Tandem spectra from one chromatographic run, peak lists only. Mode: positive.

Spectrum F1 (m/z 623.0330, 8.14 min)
269.9375 5
287.9489 5
289.9433 7
290.9271 6
291.9359 4
292.9242 4
311.9469 5
329.9574 5
331.9533 12
333.9485 4
349.9634 4
351.9590 11
352.9411 4
353.9549 5
373.9621 4
391.9750 5
393.9705 27
395.9684 6
413.9762 18
415.9724 13
455.9854 20
457.9827 6
475.9943 26
477.9891 46
478.9902 4
540.0067 100
541.0073 14
558.0172 38
559.0172 6
623.0327 100

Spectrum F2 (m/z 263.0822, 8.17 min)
95.0832 3
119.0523 4
136.0733 35
137.0769 15
140.0468 6
154.0637 4
156.0820 4
167.0590 57
168.0629 7
170.0581 9
171.0647 10
174.1110 8
180.0959 3
183.0926 8
184.0944 7
185.0701 100
186.0776 6
188.0703 13
203.0020 4
203.0867 4
213.0682 6
214.0753 3
216.0331 11
219.0367 3
221.1084 5
261.1011 4

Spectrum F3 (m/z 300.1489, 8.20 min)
97.1034 4
102.0461 4
103.0551 5
121.0762 4
130.0652 5
142.0625 17
143.0515 3
145.0998 3
152.0911 3
154.0633 6
165.0801 3
171.0916 4
181.0882 4
183.0919 98
184.0955 20
201.0491 3
210.1023 3
215.1036 4
222.1017 6
239.2394 3
254.1366 3
255.1486 5
256.1147 4
257.0763 3
262.0720 5
281.1477 3
284.0582 4
284.3000 5
300.1502 100

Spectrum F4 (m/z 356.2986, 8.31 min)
97.0470 11
101.0392 10
106.0726 5
114.0909 5
119.0505 13
130.0783 5
133.0677 12
133.1035 8
146.0622 5
147.0804 7
149.0643 8
161.0805 5
171.0789 6
173.0749 7
177.0981 5
183.0597 10
187.0987 7
194.1199 6
208.0444 5
209.0464 6
211.0824 5
229.0602 18
248.1674 6
255.0882 12
267.1211 5
282.1036 28
283.1047 8
286.1552 7
309.1382 6
310.0984 100
310.3225 9
311.1052 18
315.2776 12
328.1191 10
329.1140 7
339.0928 7

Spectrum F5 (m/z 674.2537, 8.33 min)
147.0755 5
157.0742 5
157.0957 8
173.0951 4
185.0933 55
187.0968 5
188.0569 9
200.1172 6
203.0956 6
211.1462 8
216.0504 5
229.0998 6
229.1541 14
230.1166 6
235.0929 40
244.1331 8
245.1353 6
265.0035 5
283.1283 6
292.1372 8
293.1147 8
295.1237 5
310.1536 6
314.1378 7
319.2172 5
332.1441 100
333.1506 12
334.1507 5
355.1228 9
369.1685 4
387.1454 5
412.1454 4
427.2642 5
441.1646 5
559.2683 5
672.3429 5

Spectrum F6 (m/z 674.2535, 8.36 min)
116.0712 6
120.0822 8
130.0625 4
157.0998 7
166.0509 6
184.0740 5
185.0901 30
186.0931 6
194.0451 4
198.0348 6
199.1045 5
203.1085 5
229.1569 11
235.0916 26
235.1259 5
239.1155 4
241.1184 10
243.1335 4
244.1264 14
245.1403 6
272.1181 5
284.1599 6
291.1093 6
297.1178 8
298.0635 4
314.1382 11
315.1670 6
329.1836 5
332.1434 100
333.1467 13
345.1725 5
366.1851 5
389.1364 4
403.2510 5
415.1751 5
672.2639 4

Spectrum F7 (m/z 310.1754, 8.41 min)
114.0765 6
121.0318 6
123.0857 6
134.0679 6
136.0618 14
136.0780 15
137.1032 10
145.0739 5
151.0469 9
152.0697 24
165.0718 8
165.1021 51
168.0671 7
174.0878 6
178.1035 7
178.1217 20
180.0587 5
183.1142 14
192.0746 43
193.0960 71
194.0971 6
195.1174 6
211.1090 15
219.0780 6
221.1157 16
222.1157 13
224.1277 11
235.1280 6
246.1136 8
247.1470 11
253.1296 8
264.1709 100
265.1222 10
265.1570 35
266.1426 8
310.1783 63

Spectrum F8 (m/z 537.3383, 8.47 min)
120.0761 5
152.0733 5
181.0623 5
191.1153 5
199.1052 5
222.1114 5
243.1375 7
248.1758 6
251.1085 7
258.0995 4
260.0578 4
265.1586 4
277.0544 5
282.2785 13
289.9263 5
293.1166 4
308.1604 5
309.0857 4
310.0389 4
311.0590 4
326.0829 4
329.1498 5
348.1027 4
359.0760 4
404.1597 4
431.1329 4
459.2170 5
475.2686 4
519.1905 4
537.3386 100

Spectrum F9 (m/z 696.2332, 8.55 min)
147.0748 10
166.0889 7
169.1227 5
187.1439 7
207.0390 6
227.1009 9
229.1537 8
245.1197 5
259.0813 5
261.1235 6
281.0876 5
300.1501 7
301.1646 7
302.1216 5
302.1689 5
308.1949 8
324.1490 15
328.1471 15
332.1479 10
340.1821 6
354.1270 6
355.1218 5
364.3060 6
372.2006 6
379.2625 6
396.1347 6
432.1839 6
432.2122 13
453.1944 62
454.1874 7
455.2357 5
537.1647 6
567.1885 21
568.1970 7
622.0292 22
696.2335 100

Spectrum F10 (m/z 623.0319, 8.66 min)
274.9309 4
289.9436 7
290.9288 4
291.9388 4
329.9579 4
331.9525 11
333.9492 4
351.9612 10
353.9549 5
373.9636 5
393.9714 24
413.9770 14
415.9730 12
416.9583 4
455.9881 20
457.9816 6
475.9927 24
477.9882 41
478.9864 4
540.0056 100
541.0111 12
558.0168 32
559.0221 4
623.0318 88

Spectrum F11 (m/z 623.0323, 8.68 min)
125.9906 4
269.9384 4
287.9481 4
289.9452 6
290.9288 4
291.9383 5
311.9465 4
329.9569 5
331.9550 12
351.9598 8
353.9559 7
373.9627 4
393.9715 19
413.9787 16
415.9722 15
455.9875 20
457.9820 6
475.9937 26
477.9890 35
478.9852 4
540.0058 93
541.0090 14
558.0170 38
559.0159 4
623.0318 100

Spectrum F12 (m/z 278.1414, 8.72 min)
97.0618 5
98.0656 5
110.0731 5
114.0574 5
117.0644 6
120.0804 51
123.0345 5
132.0788 4
136.0925 5
138.0522 5
147.0413 9
149.0231 100
150.0239 6
150.0864 4
157.0091 4
157.0646 4
169.0488 4
177.0668 6
183.1433 5
196.0892 5
204.1287 5
216.0989 5
219.0587 9
219.1059 6
224.1155 15
230.1393 5
231.1426 5
233.0709 5
233.1309 7
251.0863 5
262.0336 7

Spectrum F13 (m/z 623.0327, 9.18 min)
247.9320 4
287.9457 5
289.9434 8
329.9579 4
331.9538 13
351.9596 8
353.9553 4
373.9626 5
391.9750 6
393.9714 22
395.9668 4
413.9771 15
415.9722 14
455.9870 21
457.9848 9
475.9935 28
477.9895 44
478.9834 5
540.0059 100
541.0096 11
558.0165 30
559.0198 3
623.0326 99

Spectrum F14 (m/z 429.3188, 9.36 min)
118.0733 4
119.0570 5
137.0672 11
139.1172 5
155.0164 10
156.0177 4
163.1250 4
171.0119 16
175.1491 5
178.1330 4
179.0501 4
182.0547 7
182.1265 8
184.0780 4
189.0166 5
199.0577 4
203.1053 6
215.0704 4
217.1252 5
221.1686 5
227.1046 5
231.2015 4
239.0538 5
257.1409 7
280.1578 4
293.1300 4
310.3145 5
315.2044 4
317.1285 5
319.2975 6
368.1062 6
385.1819 5
387.1998 9
427.2368 7
427.3328 4
429.3195 100

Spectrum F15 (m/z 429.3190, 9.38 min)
97.0999 5
136.1122 5
137.0029 5
137.0690 14
153.0072 6
165.0517 7
169.0600 5
171.0134 31
177.1080 7
182.1258 5
183.0915 5
191.0754 5
195.1016 6
198.1835 5
207.0053 5
209.1249 5
215.0480 5
226.0062 7
243.1391 5
249.1556 10
271.1702 7
280.1548 6
292.1288 10
301.2862 7
302.0725 5
306.1095 6
310.1128 7
315.1268 6
318.1377 5
319.3021 9
324.3274 5
325.1578 5
333.0817 5
387.1932 21
427.2450 8
429.3174 100

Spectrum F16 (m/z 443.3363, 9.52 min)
116.0731 5
131.0837 6
137.0995 7
147.0775 8
153.1130 5
159.1158 6
168.0667 7
169.0639 5
176.0669 8
195.0877 6
200.9954 5
206.0816 6
207.1897 6
212.0568 5
212.1180 5
215.1403 6
226.1242 6
227.0604 8
229.1141 6
244.1340 10
249.1322 7
255.0888 6
264.1087 5
271.1611 8
279.0693 7
283.1086 6
287.0604 5
296.0753 7
304.1747 7
323.0963 6
336.1597 5
336.2256 7
393.3516 6
441.2322 6
441.3025 8
443.3336 100

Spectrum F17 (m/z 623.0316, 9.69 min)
125.9911 4
269.9373 4
287.9463 5
289.9425 8
290.9279 4
291.9394 5
329.9584 5
331.9539 11
333.9514 4
351.9595 9
353.9566 5
373.9635 4
393.9711 25
395.9690 5
413.9772 16
415.9731 14
455.9884 19
457.9818 6
475.9948 25
477.9893 39
478.9897 5
540.0070 100
541.0095 11
558.0174 34
559.0198 4
623.0324 93

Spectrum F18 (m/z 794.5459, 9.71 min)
129.1029 4
130.1252 3
132.0992 20
136.0607 11
154.1017 3
188.0688 2
203.0986 3
213.0624 2
215.1346 3
239.0466 3
244.1305 5
262.1005 2
267.0968 2
301.1419 3
308.1688 2
335.2029 3
385.2073 2
413.0588 3
437.1898 4
439.2022 8
440.1988 7
466.2047 2
495.2651 70
496.2673 34
497.2747 5
551.3263 98
552.3300 42
553.3336 5
564.2651 3
604.2368 3
607.3888 100
608.3900 41
609.3945 7
663.4549 57
664.4568 18
665.4601 11

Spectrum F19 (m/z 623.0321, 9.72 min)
269.9381 4
289.9450 5
290.9274 4
331.9550 11
333.9506 4
351.9611 9
352.9451 4
353.9537 5
373.9626 4
393.9717 21
395.9691 5
413.9772 15
415.9737 15
455.9867 21
457.9854 6
475.9940 24
477.9900 42
478.9862 5
540.0066 97
541.0098 13
558.0185 37
559.0192 4
623.0330 100

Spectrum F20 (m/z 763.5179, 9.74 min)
98.0663 12
99.0745 6
101.0708 100
102.0680 7
102.0891 15
103.1187 7
104.0680 5
120.0803 5
133.0536 5
143.1266 5
151.0930 5
182.0481 10
222.9769 5
225.1583 5
229.1568 11
230.1565 5
255.1305 5
256.2595 5
325.2022 5
351.2018 6
398.1114 5
400.1655 5
409.1104 5
418.1008 5
495.2689 16
533.2542 5
551.3283 19
607.3870 15
612.4913 5
663.4510 10
719.3876 5

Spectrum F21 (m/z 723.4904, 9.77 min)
439.2032 9
440.2042 3
495.2672 48
496.2676 18
497.2642 2
551.3303 61
552.3318 25
553.3387 4
607.3893 47
608.3945 16
609.3994 7
663.4533 21
664.4589 11
665.4609 3
685.4373 100
686.4390 24

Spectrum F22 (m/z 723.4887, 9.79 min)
439.2009 12
440.2079 2
495.2660 56
496.2694 19
497.2717 4
551.3278 52
552.3320 23
553.3358 4
607.3919 42
608.3955 13
609.3937 4
663.4562 19
664.4573 7
665.4573 3
685.4362 100
686.4377 24

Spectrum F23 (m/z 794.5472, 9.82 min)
130.0888 2
132.1013 19
136.0616 4
439.2006 8
495.2645 61
496.2709 21
497.2708 5
551.3280 99
552.3314 31
553.3369 7
607.3916 100
608.3940 36
609.3923 9
663.4539 72
664.4554 28
665.4578 9

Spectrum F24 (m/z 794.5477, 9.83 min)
132.1014 19
439.2028 11
495.2656 80
496.2668 20
497.2733 3
551.3260 100
552.3297 32
553.3370 7
607.3881 80
608.3928 38
609.3965 9
663.4498 62
664.4531 29
665.4532 6

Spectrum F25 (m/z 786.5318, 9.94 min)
102.0901 2
105.0716 3
119.0880 3
120.0989 3
122.0683 4
122.0966 3
123.0919 2
124.0376 2
124.0863 100
125.0427 2
125.0827 38
126.0744 6
217.1335 3
229.1595 2
247.9911 2
258.1432 3
435.3267 2
442.1378 2
490.1552 2
495.2654 25
496.2670 6
551.3344 17
552.3349 11
553.3306 8
554.3383 3
556.1274 2
607.3878 16
608.3951 12
609.3939 3
610.4264 2
663.4464 10
664.4509 4
665.4587 2
784.3421 3

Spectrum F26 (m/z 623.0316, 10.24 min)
287.9474 4
289.9429 7
291.9380 4
311.9457 4
331.9533 12
351.9605 9
353.9575 4
373.9644 4
393.9701 19
413.9763 13
415.9725 13
455.9872 19
457.9810 7
475.9947 25
477.9893 40
478.9843 5
540.0056 98
541.0094 14
558.0167 32
623.0323 100

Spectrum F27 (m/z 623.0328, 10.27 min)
125.9913 4
269.9356 4
287.9490 4
289.9427 5
290.9274 4
329.9594 4
331.9538 10
333.9475 4
351.9601 9
353.9557 5
373.9644 4
393.9708 24
395.9656 5
413.9767 15
415.9720 16
416.9587 4
455.9877 19
457.9836 4
475.9943 21
477.9882 39
478.9901 5
540.0059 100
541.0095 14
558.0162 34
559.0187 4
623.0313 98

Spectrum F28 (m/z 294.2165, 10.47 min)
109.0855 5
125.0701 18
126.0987 5
130.0655 9
134.0946 8
136.1067 6
137.0698 34
138.0517 4
147.0574 4
150.0921 4
151.0911 4
152.0793 5
158.0633 17
159.0640 9
162.0919 8
176.0694 6
181.0933 4
191.1144 6
193.0987 6
193.1381 4
201.1014 16
203.1153 5
214.1004 4
221.1624 45
222.1682 5
237.1184 4
239.1416 6
247.1087 5
247.1422 21
248.1449 7
249.1579 100
250.1641 20
252.0828 4
254.1452 6
255.1287 4
294.2188 37

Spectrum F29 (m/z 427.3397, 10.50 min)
109.1040 7
110.0701 7
130.0553 6
150.0657 5
151.1139 6
167.1076 6
171.0100 6
172.1119 5
184.0583 8
193.0915 6
197.0800 5
202.0725 5
207.1314 5
208.0555 7
221.0775 6
221.1080 7
224.0935 11
237.1482 5
241.1466 7
249.0473 6
254.1170 6
269.1771 8
336.2237 5
362.1127 5
383.2356 7
384.2576 6
407.1364 7
425.2873 8
425.4150 5
427.3398 100

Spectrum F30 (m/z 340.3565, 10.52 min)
95.0874 5
97.0988 5
106.0668 3
116.1079 4
118.0880 3
130.1238 3
134.0958 12
135.0978 3
147.1203 3
153.1240 3
163.0449 3
177.0594 3
180.1004 4
193.0889 3
193.1367 4
201.1009 3
212.1961 3
230.0511 3
249.1558 3
251.1334 4
266.1864 3
267.1935 4
293.1485 3
294.1698 4
298.3099 3
321.1296 3
338.2832 75
340.3566 100

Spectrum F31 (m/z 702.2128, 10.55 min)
149.0419 4
167.0541 17
207.0304 5
223.0642 55
224.0673 9
225.0420 24
226.0419 4
227.0202 5
266.9977 6
268.9786 5
281.0545 10
285.0095 38
286.0137 7
287.0044 4
297.0827 12
299.0609 69
300.0623 20
301.0591 6
303.0193 12
304.0252 6
341.0172 7
355.0695 100
356.0688 45
357.0660 22
359.0286 48
360.0279 19
361.0256 13
371.1002 21
372.0997 8
373.0824 10
374.0828 5
415.0345 4
429.0878 20
430.0859 10
431.0929 7
445.1170 4

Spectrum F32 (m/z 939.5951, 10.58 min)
203.1401 3
267.1278 4
415.1708 7
416.1727 5
472.2353 10
527.3012 4
528.2993 11
582.2365 6
583.3702 3
637.2955 5
676.3518 4
694.3735 4
939.5996 100

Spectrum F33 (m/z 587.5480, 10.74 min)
102.0965 6
136.1239 6
182.0475 8
186.0789 5
193.0612 5
247.9457 9
264.9327 6
268.1660 5
274.9488 7
282.2933 9
295.1318 10
310.1292 7
311.1017 5
322.0799 6
383.0240 7
397.0306 5
401.3695 5
447.3751 7
558.0060 19
585.4856 7
587.5497 100

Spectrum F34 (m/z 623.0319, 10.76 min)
168.0024 4
247.9341 5
269.9371 4
287.9467 6
289.9427 8
290.9298 7
291.9388 7
292.9246 4
311.9460 6
329.9531 5
331.9538 17
333.9469 5
351.9625 8
353.9539 7
373.9589 7
393.9695 31
395.9655 5
413.9748 17
415.9698 19
455.9863 27
456.9907 4
457.9813 11
475.9922 31
477.9877 48
478.9798 4
494.0055 4
540.0052 100
541.0117 18
558.0174 38
559.0193 5
623.0311 99

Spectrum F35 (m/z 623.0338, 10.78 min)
245.9361 4
269.9352 4
274.9301 5
287.9472 5
288.9319 4
289.9441 9
290.9271 6
291.9384 6
329.9604 4
331.9543 12
333.9458 5
349.9690 5
351.9599 9
352.9453 5
353.9545 6
391.9768 5
393.9683 27
395.9662 5
413.9767 14
415.9717 14
416.9602 4
455.9871 25
457.9842 8
475.9926 23
477.9903 36
478.9840 5
494.0057 4
540.0063 100
541.0043 12
558.0177 31
559.0172 4
623.0307 96

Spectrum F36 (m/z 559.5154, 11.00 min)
138.1280 3
149.0355 2
196.0599 2
227.1104 3
253.0420 2
258.9845 3
262.1003 2
292.1624 2
305.1169 3
333.1623 2
364.1366 2
398.0883 2
518.2723 2
527.1254 2
557.4415 2
559.5186 100

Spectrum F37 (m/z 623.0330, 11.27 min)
226.9730 4
287.9430 4
289.9427 10
290.0053 3
291.9346 4
292.9204 4
309.9543 5
329.9651 7
331.9564 13
333.9517 4
351.9576 16
353.9584 5
354.9345 4
374.9644 3
393.9686 13
411.9774 5
413.9757 15
415.9710 11
416.9693 4
455.9823 22
457.9827 5
458.9785 4
475.9921 27
477.9868 32
478.9900 9
494.0062 3
540.0047 100
541.0109 15
558.0134 26
559.0194 5
602.0268 6
621.4312 4
623.0291 86

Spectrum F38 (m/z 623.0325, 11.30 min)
125.9883 6
204.9756 5
248.9212 4
269.9396 4
287.9474 6
288.9340 4
289.9448 8
290.9258 8
291.9370 6
292.9236 5
329.9554 4
331.9531 11
336.9452 4
349.9724 6
351.9592 7
371.9752 5
393.9731 18
394.9725 4
395.9677 3
411.9823 4
413.9764 18
414.9677 4
415.9753 21
455.9848 34
457.9814 9
475.9913 32
476.9913 3
477.9870 42
478.9648 4
478.9887 4
494.0046 5
540.0051 100
541.0104 13
558.0171 38
559.0263 5
623.0334 88

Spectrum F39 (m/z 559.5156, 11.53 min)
132.1023 6
162.0529 6
230.1388 4
269.1085 4
362.1678 5
414.1901 4
453.1329 4
557.4423 4
559.5148 100

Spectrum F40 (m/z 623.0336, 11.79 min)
125.9916 12
132.9871 9
137.0519 6
248.9137 8
248.9796 7
265.9400 6
266.9315 7
269.9367 8
274.9312 10
287.9454 14
289.9471 12
290.0086 8
305.0995 6
331.9524 23
333.9498 11
349.9615 7
351.9599 10
352.9577 8
371.9687 7
373.9626 6
391.9759 6
392.9921 6
393.9693 20
395.9631 9
411.9924 6
413.9741 16
415.9778 11
455.9885 22
457.9793 10
475.9945 20
477.9909 47
479.0097 6
540.0004 100
541.0020 15
558.0165 38
623.0323 84

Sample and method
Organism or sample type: Cutibacterium acnes
MS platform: maXis
Preparation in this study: Supernatant freeze-dried, extracted with methanol-water (4:1); UPLC C18 Kinetex 1.7 um 50x2.1 mm, maXis Q-TOF, ESI positive.
Strain: KPA171202
Treatment: monoculture
Time: day 8
Material: culture supernatant
Medium: BHI broth, anaerobic
Extract: methanol-water (4:1)
Title: C.acnes and S.aureus BHI coculture
MassIVE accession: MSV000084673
